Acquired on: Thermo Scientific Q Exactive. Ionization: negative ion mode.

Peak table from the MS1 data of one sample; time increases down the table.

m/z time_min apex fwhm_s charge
223.020 9.42 6.8e4 17 -
382.109 9.42 3.8e4 9 -
181.073 9.44 3.2e5 10 -
260.083 9.44 1.7e5 36 -
123.989 9.44 6.3e4 11 -
74.962 9.44 5.1e4 39 -
183.004 9.44 4.6e4 107 -
101.981 9.44 4.1e4 10 -
89.035 9.44 4.0e4 21 -
242.151 9.47 7.3e4 11 -
132.982 9.47 6.5e4 13 -
158.127 9.47 6.0e4 153 -
235.061 9.47 6.0e4 10 -
222.936 9.47 4.3e4 10 -
150.948 9.49 5.3e4 11 -
143.991 9.49 5.3e4 18 -
137.035 9.49 5.0e4 117 -
94.925 9.51 2.3e5 17 -
242.078 9.51 1.4e5 10 -
130.957 9.51 5.6e4 18 -
243.103 9.51 4.4e4 20 -
221.154 9.54 1.4e5 22 -
233.064 9.54 1.4e5 36 -
147.085 9.54 8.7e4 11 -
175.001 9.54 8.5e4 34 -
92.928 9.56 3.8e5 27 -
143.107 9.56 3.8e5 234 -
219.101 9.56 3.4e5 21 -
430.223 9.56 2.0e5 11 -
317.148 9.56 1.9e5 13 -
236.105 9.56 1.5e5 22 -
321.081 9.56 1.4e5 24 -
377.122 9.56 1.3e5 12 -
295.166 9.56 1.1e5 10 -
382.117 9.56 9.7e4 10 -
264.032 9.56 8.7e4 18 -
128.900 9.56 6.8e4 4 -
163.040 9.56 6.7e4 41 -
127.040 9.56 5.0e4 124 -
306.049 9.58 2.3e5 11 -
76.970 9.58 2.1e5 67 -
169.833 9.58 2.0e5 14 -
113.061 9.58 1.9e5 15 -
190.043 9.58 1.8e5 14 -
299.138 9.58 1.5e5 11 -
371.180 9.58 1.0e5 7 -
323.156 9.58 8.8e4 12 -
150.002 9.58 8.1e4 268 -
436.240 9.58 7.8e4 11 -
157.077 9.58 6.5e4 8 -
335.105 9.58 6.2e4 13 -
352.213 9.58 5.8e4 43 -
131.042 9.60 4.4e5 10 -
131.138 9.60 4.1e5 6 -
212.835 9.60 3.6e5 15 -
170.080 9.60 3.0e5 15 -
283.264 9.60 2.9e5 53 -
214.833 9.60 2.8e5 13 -
167.836 9.60 2.3e5 12 -
343.172 9.60 1.9e5 15 -
173.004 9.60 1.9e5 39 -
409.147 9.60 1.8e5 17 -
214.070 9.60 1.6e5 14 -
164.137 9.60 1.6e5 18 -
227.201 9.60 1.2e5 148 -
191.034 9.60 1.2e5 41 -
216.830 9.60 9.7e4 13 -
170.082 9.60 8.1e4 20 -
308.045 9.60 7.7e4 15 -
166.064 9.60 7.5e4 15 -
227.075 9.60 7.3e4 10 -
379.118 9.60 6.7e4 7 -
228.038 9.60 5.9e4 10 -
157.050 9.60 5.7e4 39 -
218.002 9.63 2.5e5 7 -
221.800 9.63 2.5e5 18 -
223.798 9.63 2.0e5 15 -
225.796 9.63 1.2e5 17 -
95.980 9.63 1.1e5 55 -
138.860 9.63 7.8e4 15 -
226.013 9.63 7.6e4 13 -
198.954 9.63 7.1e4 21 -
171.830 9.63 5.5e4 14 -
190.120 9.63 4.9e4 8 -
359.150 9.65 3.2e5 15 1
317.139 9.65 1.6e5 15 -
120.016 9.65 1.3e5 60 -
228.064 9.65 1.1e5 20 -
164.005 9.65 9.6e4 10 -
365.167 9.65 8.3e4 17 -
171.832 9.65 7.5e4 10 -
122.025 9.65 6.4e4 12 -
112.077 9.65 5.5e4 11 -
132.097 9.65 5.5e4 8 -
197.048 9.65 4.9e4 7 -
94.925 9.67 2.6e5 52 -
130.071 9.67 2.0e5 18 -
147.031 9.67 1.1e5 43 -
252.083 9.67 1.0e5 18 -
289.080 9.67 8.7e4 20 -
